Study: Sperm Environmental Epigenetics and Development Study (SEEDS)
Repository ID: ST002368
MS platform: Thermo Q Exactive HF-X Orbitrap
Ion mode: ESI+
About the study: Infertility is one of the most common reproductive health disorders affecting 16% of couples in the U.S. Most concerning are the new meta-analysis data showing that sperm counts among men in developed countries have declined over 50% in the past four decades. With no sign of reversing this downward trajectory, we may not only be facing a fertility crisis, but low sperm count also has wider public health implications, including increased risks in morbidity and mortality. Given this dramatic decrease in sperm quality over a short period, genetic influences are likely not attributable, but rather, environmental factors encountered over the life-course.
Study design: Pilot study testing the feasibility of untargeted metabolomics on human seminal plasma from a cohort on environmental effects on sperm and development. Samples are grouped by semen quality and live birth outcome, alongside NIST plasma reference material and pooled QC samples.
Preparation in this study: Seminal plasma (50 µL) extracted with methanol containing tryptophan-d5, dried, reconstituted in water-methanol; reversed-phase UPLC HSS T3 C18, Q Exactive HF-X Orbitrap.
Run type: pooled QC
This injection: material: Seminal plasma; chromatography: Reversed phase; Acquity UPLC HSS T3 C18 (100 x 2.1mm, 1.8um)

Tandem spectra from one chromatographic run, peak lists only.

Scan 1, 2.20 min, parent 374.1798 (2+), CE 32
pic 448.5685 intensité 18 / pic 374.1768 intensité 69 / pic 241.1376 intensité 24 / pic 130.1060 intensité 23 / pic 129.1022 intensité 75 / pic 121.0835 intensité 26 / pic 120.0809 intensité 100 / pic 110.0715 intensité 15 / pic 84.0807 intensité 49 / pic 84.0445 intensité 16

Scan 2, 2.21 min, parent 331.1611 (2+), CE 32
pic 373.1730 intensité 31 / pic 262.1402 intensité 26 / pic 240.1340 intensité 26 / pic 239.1508 intensité 22 / pic 226.1190 intensité 39 / pic 173.0554 intensité 21 / pic 145.0611 intensité 23 / pic 129.1024 intensité 100 / pic 72.0809 intensité 67 / pic 70.0290 intensité 45

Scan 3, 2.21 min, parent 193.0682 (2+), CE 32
pic 174.9910 intensité 20 / pic 170.0655 intensité 55 / pic 165.0075 intensité 23 / pic 146.9961 intensité 21 / pic 136.0620 intensité 100 / pic 129.0185 intensité 17 / pic 128.9861 intensité 18 / pic 100.9911 intensité 17 / pic 84.9596 intensité 23 / pic 56.0499 intensité 21

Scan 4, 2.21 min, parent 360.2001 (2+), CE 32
pic 360.2018 intensité 74 / pic 352.1874 intensité 11 / pic 351.6871 intensité 33 / pic 274.0248 intensité 12 / pic 244.1304 intensité 13 / pic 226.1195 intensité 11 / pic 129.1024 intensité 77 / pic 106.0499 intensité 18 / pic 86.0964 intensité 40 / pic 84.0809 intensité 100

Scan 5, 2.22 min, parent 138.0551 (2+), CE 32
pic 138.0545 intensité 100 / pic 121.0283 intensité 25 / pic 111.0080 intensité 53 / pic 110.0589 intensité 10 / pic 96.0445 intensité 37 / pic 95.0489 intensité 9 / pic 92.9478 intensité 5 / pic 91.9403 intensité 7 / pic 69.0335 intensité 8 / pic 68.9973 intensité 59

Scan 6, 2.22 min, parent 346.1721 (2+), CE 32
pic 478.2370 intensité 10 / pic 477.2425 intensité 61 / pic 390.2071 intensité 12 / pic 215.1035 intensité 12 / pic 188.1113 intensité 8 / pic 187.1080 intensité 100 / pic 142.0863 intensité 14 / pic 127.0872 intensité 13 / pic 105.0660 intensité 8 / pic 72.0809 intensité 23

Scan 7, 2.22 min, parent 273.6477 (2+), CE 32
pic 390.2000 intensité 5 / pic 373.1738 intensité 13 / pic 372.1890 intensité 12 / pic 240.1341 intensité 12 / pic 239.1498 intensité 12 / pic 157.0970 intensité 10 / pic 130.1056 intensité 5 / pic 129.1024 intensité 100 / pic 84.0806 intensité 8 / pic 72.0809 intensité 29

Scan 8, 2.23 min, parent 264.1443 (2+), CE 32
pic 264.1441 intensité 34 / pic 246.1333 intensité 85 / pic 240.1340 intensité 29 / pic 228.1230 intensité 61 / pic 200.1288 intensité 48 / pic 186.1115 intensité 20 / pic 182.1172 intensité 44 / pic 129.1022 intensité 100 / pic 84.0813 intensité 35 / pic 72.0810 intensité 37

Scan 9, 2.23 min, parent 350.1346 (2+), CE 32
pic 350.1352 intensité 100 / pic 341.6229 intensité 15 / pic 293.1215 intensité 13 / pic 292.6212 intensité 59 / pic 284.1103 intensité 37 / pic 283.6161 intensité 45 / pic 247.1073 intensité 12 / pic 226.5968 intensité 17 / pic 226.1026 intensité 37 / pic 84.0808 intensité 13

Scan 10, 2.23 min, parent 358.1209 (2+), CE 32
pic 358.1207 intensité 100 / pic 349.6108 intensité 35 / pic 349.1153 intensité 38 / pic 300.6077 intensité 79 / pic 292.0985 intensité 23 / pic 291.6022 intensité 38 / pic 234.0888 intensité 22 / pic 129.1029 intensité 29 / pic 84.0808 intensité 50 / pic 70.0290 intensité 33

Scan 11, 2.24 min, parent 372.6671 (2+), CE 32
pic 240.1343 intensité 40 / pic 239.1507 intensité 22 / pic 222.1242 intensité 11 / pic 129.1024 intensité 100 / pic 120.0811 intensité 25 / pic 116.0706 intensité 10 / pic 84.0810 intensité 23 / pic 84.0445 intensité 7 / pic 83.0604 intensité 11 / pic 70.0652 intensité 13

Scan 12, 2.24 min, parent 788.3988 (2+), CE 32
pic 779.8853 intensité 19 / pic 779.3978 intensité 23 / pic 707.8562 intensité 14 / pic 707.3729 intensité 19 / pic 291.1682 intensité 15 / pic 240.1360 intensité 15 / pic 216.1346 intensité 20 / pic 129.1023 intensité 100 / pic 120.0807 intensité 37 / pic 110.0716 intensité 31

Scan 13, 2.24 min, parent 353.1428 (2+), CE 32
pic 683.2919 intensité 63 / pic 435.2321 intensité 27 / pic 353.1401 intensité 68 / pic 344.1161 intensité 39 / pic 343.1408 intensité 100 / pic 334.1329 intensité 56 / pic 330.1219 intensité 34 / pic 295.1179 intensité 26 / pic 84.0809 intensité 44 / pic 70.0288 intensité 61

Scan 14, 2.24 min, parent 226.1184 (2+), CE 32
pic 229.9999 intensité 8 / pic 229.0000 intensité 9 / pic 228.0423 intensité 43 / pic 226.1187 intensité 67 / pic 208.1080 intensité 15 / pic 155.0452 intensité 10 / pic 127.0504 intensité 100 / pic 99.0554 intensité 40 / pic 72.0809 intensité 48 / pic 70.0289 intensité 7

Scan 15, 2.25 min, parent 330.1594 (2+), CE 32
pic 373.1738 intensité 26 / pic 372.1867 intensité 22 / pic 308.1647 intensité 58 / pic 240.1346 intensité 26 / pic 239.1505 intensité 23 / pic 226.1186 intensité 39 / pic 129.1025 intensité 100 / pic 84.0807 intensité 25 / pic 72.0809 intensité 64 / pic 70.0290 intensité 42

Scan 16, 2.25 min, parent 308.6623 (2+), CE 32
pic 258.8657 intensité 13 / pic 218.8699 intensité 23 / pic 129.1024 intensité 40 / pic 116.0709 intensité 36 / pic 88.0398 intensité 19 / pic 84.0809 intensité 13 / pic 84.0446 intensité 13 / pic 72.0812 intensité 13 / pic 70.0654 intensité 66 / pic 70.0289 intensité 100

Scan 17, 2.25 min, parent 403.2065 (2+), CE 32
pic 576.3031 intensité 36 / pic 403.2032 intensité 55 / pic 230.1144 intensité 36 / pic 147.0770 intensité 100 / pic 130.0503 intensité 80 / pic 129.1026 intensité 41 / pic 119.0817 intensité 66 / pic 84.0809 intensité 46 / pic 84.0444 intensité 74 / pic 74.0600 intensité 80

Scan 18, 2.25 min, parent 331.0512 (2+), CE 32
pic 373.1721 intensité 31 / pic 262.1394 intensité 20 / pic 240.1340 intensité 27 / pic 239.1505 intensité 25 / pic 226.1188 intensité 38 / pic 145.0612 intensité 19 / pic 129.1023 intensité 100 / pic 84.0808 intensité 22 / pic 72.0809 intensité 65 / pic 70.0288 intensité 43

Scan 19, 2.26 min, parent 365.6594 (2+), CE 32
pic 616.2602 intensité 14 / pic 501.2406 intensité 37 / pic 386.2062 intensité 16 / pic 255.1099 intensité 14 / pic 185.0553 intensité 24 / pic 116.0707 intensité 75 / pic 88.0395 intensité 24 / pic 87.0553 intensité 57 / pic 70.0653 intensité 100 / pic 70.0290 intensité 23

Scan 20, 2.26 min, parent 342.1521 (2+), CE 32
pic 661.3152 intensité 27 / pic 342.1511 intensité 100 / pic 333.6374 intensité 11 / pic 272.1223 intensité 9 / pic 262.1421 intensité 11 / pic 240.1342 intensité 15 / pic 239.1525 intensité 14 / pic 129.1024 intensité 32 / pic 101.0713 intensité 13 / pic 72.0809 intensité 29

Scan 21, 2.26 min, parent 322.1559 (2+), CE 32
pic 373.1720 intensité 35 / pic 372.1882 intensité 12 / pic 240.1340 intensité 26 / pic 239.1503 intensité 11 / pic 226.1186 intensité 100 / pic 129.1023 intensité 74 / pic 127.0503 intensité 28 / pic 84.0808 intensité 19 / pic 72.0808 intensité 35 / pic 70.0289 intensité 21

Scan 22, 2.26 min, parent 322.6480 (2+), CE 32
pic 373.1722 intensité 38 / pic 372.1890 intensité 14 / pic 240.1341 intensité 28 / pic 239.1505 intensité 14 / pic 226.1188 intensité 100 / pic 129.1024 intensité 77 / pic 127.0502 intensité 30 / pic 84.0808 intensité 21 / pic 72.0809 intensité 39 / pic 70.0289 intensité 22

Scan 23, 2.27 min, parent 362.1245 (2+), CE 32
pic 353.1191 intensité 26 / pic 344.1157 intensité 41 / pic 330.6196 intensité 22 / pic 330.1149 intensité 56 / pic 321.1093 intensité 19 / pic 299.6140 intensité 22 / pic 275.0270 intensité 27 / pic 84.0808 intensité 19 / pic 72.0811 intensité 22 / pic 70.0288 intensité 100

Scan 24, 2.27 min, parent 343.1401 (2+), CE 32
pic 662.3128 intensité 18 / pic 343.1418 intensité 94 / pic 334.6345 intensité 34 / pic 334.1356 intensité 100 / pic 298.1417 intensité 42 / pic 289.1361 intensité 28 / pic 129.1022 intensité 32 / pic 84.0813 intensité 22 / pic 72.0808 intensité 32 / pic 70.0291 intensité 21

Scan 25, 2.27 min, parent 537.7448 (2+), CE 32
pic 537.7432 intensité 42 / pic 529.2415 intensité 53 / pic 528.7408 intensité 99 / pic 445.2397 intensité 47 / pic 227.0658 intensité 25 / pic 186.1230 intensité 34 / pic 129.1023 intensité 100 / pic 101.0711 intensité 39 / pic 84.0810 intensité 29 / pic 84.0444 intensité 43

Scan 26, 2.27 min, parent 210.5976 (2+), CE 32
pic 228.9999 intensité 60 / pic 196.9218 intensité 30 / pic 194.9406 intensité 64 / pic 183.9129 intensité 30 / pic 156.0768 intensité 100 / pic 143.0037 intensité 28 / pic 110.0715 intensité 38 / pic 88.9529 intensité 27 / pic 84.0447 intensité 40 / pic 74.0600 intensité 43

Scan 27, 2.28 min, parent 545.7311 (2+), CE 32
pic 545.7320 intensité 100 / pic 536.7256 intensité 8 / pic 472.2052 intensité 18 / pic 276.1556 intensité 11 / pic 195.0874 intensité 15 / pic 129.1024 intensité 34 / pic 110.0714 intensité 41 / pic 101.0711 intensité 15 / pic 84.0809 intensité 23 / pic 84.0445 intensité 15

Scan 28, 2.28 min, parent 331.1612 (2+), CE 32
pic 373.1698 intensité 29 / pic 262.1399 intensité 25 / pic 240.1345 intensité 26 / pic 239.1502 intensité 22 / pic 226.1192 intensité 39 / pic 145.0612 intensité 25 / pic 129.1024 intensité 100 / pic 84.0809 intensité 23 / pic 72.0809 intensité 63 / pic 70.0288 intensité 42

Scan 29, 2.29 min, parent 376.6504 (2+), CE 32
pic 443.1593 intensité 23 / pic 376.6511 intensité 100 / pic 371.1325 intensité 15 / pic 369.6381 intensité 22 / pic 328.1214 intensité 19 / pic 249.5987 intensité 19 / pic 110.0716 intensité 30 / pic 102.0552 intensité 18 / pic 84.0811 intensité 25 / pic 84.0445 intensité 83

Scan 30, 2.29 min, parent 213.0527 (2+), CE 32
pic 269.0466 intensité 25 / pic 194.9415 intensité 22 / pic 185.0286 intensité 74 / pic 183.9122 intensité 28 / pic 144.9976 intensité 100 / pic 130.0500 intensité 19 / pic 110.0722 intensité 22 / pic 88.0755 intensité 23 / pic 84.0444 intensité 81 / pic 70.0655 intensité 31

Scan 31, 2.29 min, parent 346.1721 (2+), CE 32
pic 527.8616 intensité 18 / pic 477.2417 intensité 64 / pic 390.2094 intensité 24 / pic 187.1061 intensité 100 / pic 123.6204 intensité 17 / pic 110.0717 intensité 26 / pic 89.3160 intensité 16 / pic 80.1471 intensité 17 / pic 79.3030 intensité 23 / pic 73.2294 intensité 18

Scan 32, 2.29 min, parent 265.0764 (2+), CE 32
pic 283.0292 intensité 84 / pic 219.0563 intensité 55 / pic 213.0532 intensité 100 / pic 179.0233 intensité 42 / pic 173.0493 intensité 27 / pic 161.0121 intensité 70 / pic 133.0172 intensité 29 / pic 129.1025 intensité 63 / pic 115.0067 intensité 39 / pic 84.0449 intensité 58

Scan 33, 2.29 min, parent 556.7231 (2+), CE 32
pic 556.7219 intensité 100 / pic 548.2122 intensité 5 / pic 547.7145 intensité 6 / pic 492.2107 intensité 7 / pic 483.6992 intensité 4 / pic 483.1955 intensité 11 / pic 435.1812 intensité 4 / pic 129.1023 intensité 8 / pic 110.0713 intensité 17 / pic 84.0810 intensité 9

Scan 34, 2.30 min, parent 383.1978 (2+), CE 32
pic 301.4347 intensité 15 / pic 235.1463 intensité 28 / pic 227.0661 intensité 18 / pic 181.0619 intensité 21 / pic 136.0755 intensité 49 / pic 129.1018 intensité 42 / pic 110.0718 intensité 31 / pic 84.0811 intensité 42 / pic 84.0445 intensité 100 / pic 72.0809 intensité 52

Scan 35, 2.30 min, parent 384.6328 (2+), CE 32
pic 384.6324 intensité 29 / pic 375.6302 intensité 46 / pic 366.6239 intensité 20 / pic 327.1024 intensité 22 / pic 254.1266 intensité 44 / pic 130.0504 intensité 25 / pic 110.0715 intensité 59 / pic 84.0811 intensité 31 / pic 84.0445 intensité 100 / pic 70.0649 intensité 26

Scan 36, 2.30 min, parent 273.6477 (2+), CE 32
pic 373.1623 intensité 12 / pic 240.1368 intensité 10 / pic 221.0379 intensité 11 / pic 197.0456 intensité 16 / pic 167.0341 intensité 21 / pic 129.1225 intensité 11 / pic 129.1024 intensité 100 / pic 121.0281 intensité 16 / pic 84.0447 intensité 24 / pic 72.0810 intensité 27

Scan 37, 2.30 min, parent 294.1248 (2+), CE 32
pic 276.1434 intensité 100 / pic 258.1342 intensité 62 / pic 248.1490 intensité 11 / pic 230.1395 intensité 58 / pic 212.1277 intensité 25 / pic 210.1145 intensité 10 / pic 198.1128 intensité 20 / pic 158.1177 intensité 14 / pic 86.0961 intensité 16 / pic 84.0442 intensité 17

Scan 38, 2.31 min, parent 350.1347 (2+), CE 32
pic 350.1336 intensité 100 / pic 341.6229 intensité 19 / pic 292.6206 intensité 61 / pic 284.1107 intensité 39 / pic 283.6157 intensité 48 / pic 234.6170 intensité 13 / pic 226.5986 intensité 19 / pic 226.1026 intensité 40 / pic 110.0713 intensité 15 / pic 84.0809 intensité 20

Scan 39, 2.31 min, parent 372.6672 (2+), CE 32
pic 501.2416 intensité 35 / pic 355.6401 intensité 21 / pic 326.1230 intensité 14 / pic 216.0976 intensité 21 / pic 116.0707 intensité 75 / pic 102.0545 intensité 15 / pic 88.0394 intensité 25 / pic 87.0554 intensité 40 / pic 84.0447 intensité 15 / pic 70.0653 intensité 100

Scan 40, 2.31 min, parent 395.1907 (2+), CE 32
pic 477.2456 intensité 12 / pic 476.9114 intensité 21 / pic 373.1740 intensité 12 / pic 337.1500 intensité 21 / pic 240.1348 intensité 12 / pic 129.1023 intensité 57 / pic 120.0809 intensité 100 / pic 110.0716 intensité 15 / pic 84.0808 intensité 30 / pic 84.0445 intensité 26

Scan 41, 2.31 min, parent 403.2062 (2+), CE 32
pic 403.2022 intensité 49 / pic 147.0759 intensité 94 / pic 130.0496 intensité 69 / pic 129.1031 intensité 39 / pic 119.0820 intensité 43 / pic 110.0715 intensité 44 / pic 101.0717 intensité 30 / pic 84.0810 intensité 43 / pic 84.0445 intensité 100 / pic 74.0603 intensité 58

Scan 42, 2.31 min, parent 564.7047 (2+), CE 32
pic 564.7044 intensité 100 / pic 555.6982 intensité 9 / pic 500.1816 intensité 12 / pic 491.6776 intensité 14 / pic 491.1778 intensité 29 / pic 482.1750 intensité 6 / pic 378.1502 intensité 7 / pic 249.5982 intensité 10 / pic 110.0714 intensité 11 / pic 84.0807 intensité 6

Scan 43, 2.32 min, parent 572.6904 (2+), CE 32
pic 572.6919 intensité 100 / pic 563.6851 intensité 27 / pic 521.1873 intensité 37 / pic 520.6859 intensité 87 / pic 499.1646 intensité 29 / pic 276.1562 intensité 21 / pic 129.1023 intensité 42 / pic 110.0717 intensité 40 / pic 84.0808 intensité 38 / pic 84.0447 intensité 20

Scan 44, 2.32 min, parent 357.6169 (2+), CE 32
pic 424.1853 intensité 19 / pic 185.0562 intensité 28 / pic 129.1019 intensité 18 / pic 116.0706 intensité 62 / pic 110.0718 intensité 34 / pic 88.0394 intensité 41 / pic 84.0810 intensité 26 / pic 84.0444 intensité 66 / pic 70.0653 intensité 100 / pic 70.0290 intensité 28

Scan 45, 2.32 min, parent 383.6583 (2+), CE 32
pic 383.6581 intensité 100 / pic 335.1324 intensité 12 / pic 235.1428 intensité 9 / pic 136.0757 intensité 19 / pic 129.1017 intensité 18 / pic 110.0712 intensité 16 / pic 84.0807 intensité 17 / pic 84.0444 intensité 33 / pic 72.0806 intensité 26 / pic 70.0653 intensité 10

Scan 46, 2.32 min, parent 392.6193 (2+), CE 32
pic 392.6207 intensité 100 / pic 383.6163 intensité 47 / pic 335.0865 intensité 37 / pic 254.1250 intensité 75 / pic 116.0706 intensité 74 / pic 110.0714 intensité 37 / pic 87.0553 intensité 50 / pic 84.0807 intensité 36 / pic 84.0443 intensité 50 / pic 70.0651 intensité 81

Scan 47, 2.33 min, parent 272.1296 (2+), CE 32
pic 397.1855 intensité 23 / pic 286.1531 intensité 12 / pic 272.1276 intensité 26 / pic 255.1078 intensité 21 / pic 254.6102 intensité 30 / pic 183.9109 intensité 13 / pic 129.0650 intensité 14 / pic 110.0718 intensité 12 / pic 102.0551 intensité 18 / pic 84.0444 intensité 100

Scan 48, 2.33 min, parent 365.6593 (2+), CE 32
pic 616.2624 intensité 17 / pic 501.2397 intensité 38 / pic 185.0561 intensité 25 / pic 116.0706 intensité 75 / pic 110.0717 intensité 13 / pic 88.0394 intensité 28 / pic 87.0553 intensité 57 / pic 84.0445 intensité 21 / pic 70.0653 intensité 100 / pic 70.0288 intensité 28

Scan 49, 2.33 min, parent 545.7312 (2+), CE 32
pic 545.7314 intensité 100 / pic 536.7263 intensité 8 / pic 472.2041 intensité 16 / pic 276.1556 intensité 11 / pic 195.0875 intensité 13 / pic 129.1023 intensité 23 / pic 110.0714 intensité 42 / pic 101.0710 intensité 10 / pic 84.0808 intensité 21 / pic 84.0445 intensité 14

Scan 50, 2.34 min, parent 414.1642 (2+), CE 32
pic 414.1604 intensité 72 / pic 405.6577 intensité 47 / pic 405.1586 intensité 100 / pic 396.6491 intensité 19 / pic 348.1442 intensité 25 / pic 347.6445 intensité 70 / pic 339.1348 intensité 44 / pic 338.6414 intensité 45 / pic 283.1199 intensité 26 / pic 84.0805 intensité 23

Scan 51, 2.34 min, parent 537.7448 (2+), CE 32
pic 529.2426 intensité 44 / pic 528.7386 intensité 100 / pic 445.2371 intensité 42 / pic 355.1268 intensité 26 / pic 261.1568 intensité 28 / pic 129.1023 intensité 97 / pic 110.0715 intensité 49 / pic 101.0713 intensité 40 / pic 84.0809 intensité 43 / pic 84.0446 intensité 48

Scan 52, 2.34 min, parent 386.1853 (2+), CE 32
pic 373.1725 intensité 42 / pic 337.1511 intensité 74 / pic 336.1666 intensité 27 / pic 262.1400 intensité 36 / pic 240.1341 intensité 33 / pic 239.1506 intensité 21 / pic 129.1023 intensité 100 / pic 84.0808 intensité 38 / pic 84.0445 intensité 42 / pic 72.0809 intensité 39

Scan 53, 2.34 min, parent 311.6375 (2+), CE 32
pic 216.0994 intensité 38 / pic 215.1040 intensité 24 / pic 187.1077 intensité 100 / pic 147.0775 intensité 18 / pic 129.1031 intensité 19 / pic 106.0505 intensité 39 / pic 88.0397 intensité 18 / pic 84.0446 intensité 22 / pic 72.0811 intensité 17 / pic 60.0448 intensité 37

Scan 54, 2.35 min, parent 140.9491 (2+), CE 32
pic 144.9614 intensité 16 / pic 130.9818 intensité 100 / pic 123.1162 intensité 15 / pic 116.9667 intensité 62 / pic 113.0212 intensité 29 / pic 112.9712 intensité 10 / pic 96.9631 intensité 24 / pic 93.9365 intensité 15 / pic 85.5547 intensité 10 / pic 80.9455 intensité 21

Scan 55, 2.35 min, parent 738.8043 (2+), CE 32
pic 1090.4601 intensité 7 / pic 546.2338 intensité 22 / pic 545.7334 intensité 100 / pic 472.7079 intensité 8 / pic 472.2031 intensité 7 / pic 336.5137 intensité 7 / pic 247.8660 intensité 6 / pic 147.0776 intensité 12 / pic 129.1029 intensité 9 / pic 110.0716 intensité 19

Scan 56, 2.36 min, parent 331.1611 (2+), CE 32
pic 373.1720 intensité 41 / pic 372.1882 intensité 23 / pic 262.1396 intensité 25 / pic 240.1340 intensité 35 / pic 226.1187 intensité 38 / pic 145.0604 intensité 24 / pic 129.1024 intensité 100 / pic 84.0807 intensité 24 / pic 72.0809 intensité 68 / pic 70.0289 intensité 43

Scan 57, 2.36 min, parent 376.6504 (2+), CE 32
pic 501.2410 intensité 13 / pic 386.2164 intensité 9 / pic 376.6501 intensité 100 / pic 368.1387 intensité 10 / pic 328.1254 intensité 14 / pic 319.6251 intensité 7 / pic 252.0571 intensité 12 / pic 84.0810 intensité 6 / pic 84.0446 intensité 8 / pic 70.0654 intensité 7

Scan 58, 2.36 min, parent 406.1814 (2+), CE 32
pic 406.1825 intensité 100 / pic 397.6749 intensité 27 / pic 397.1767 intensité 67 / pic 337.1454 intensité 14 / pic 129.1025 intensité 35 / pic 110.0715 intensité 42 / pic 102.0550 intensité 27 / pic 84.0809 intensité 24 / pic 84.0445 intensité 45 / pic 72.0810 intensité 16

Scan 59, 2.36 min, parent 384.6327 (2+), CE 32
pic 384.6357 intensité 86 / pic 376.1273 intensité 39 / pic 375.6284 intensité 100 / pic 367.1183 intensité 24 / pic 366.6229 intensité 42 / pic 327.1012 intensité 23 / pic 270.0963 intensité 23 / pic 269.0435 intensité 18 / pic 254.1252 intensité 55 / pic 70.0654 intensité 38

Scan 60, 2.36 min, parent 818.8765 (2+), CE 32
pic 1400.6251 intensité 5 / pic 985.4856 intensité 7 / pic 818.8687 intensité 100 / pic 810.3619 intensité 7 / pic 809.8634 intensité 4 / pic 733.3956 intensité 5 / pic 652.2703 intensité 4 / pic 237.1348 intensité 9 / pic 209.1398 intensité 20 / pic 164.1182 intensité 9
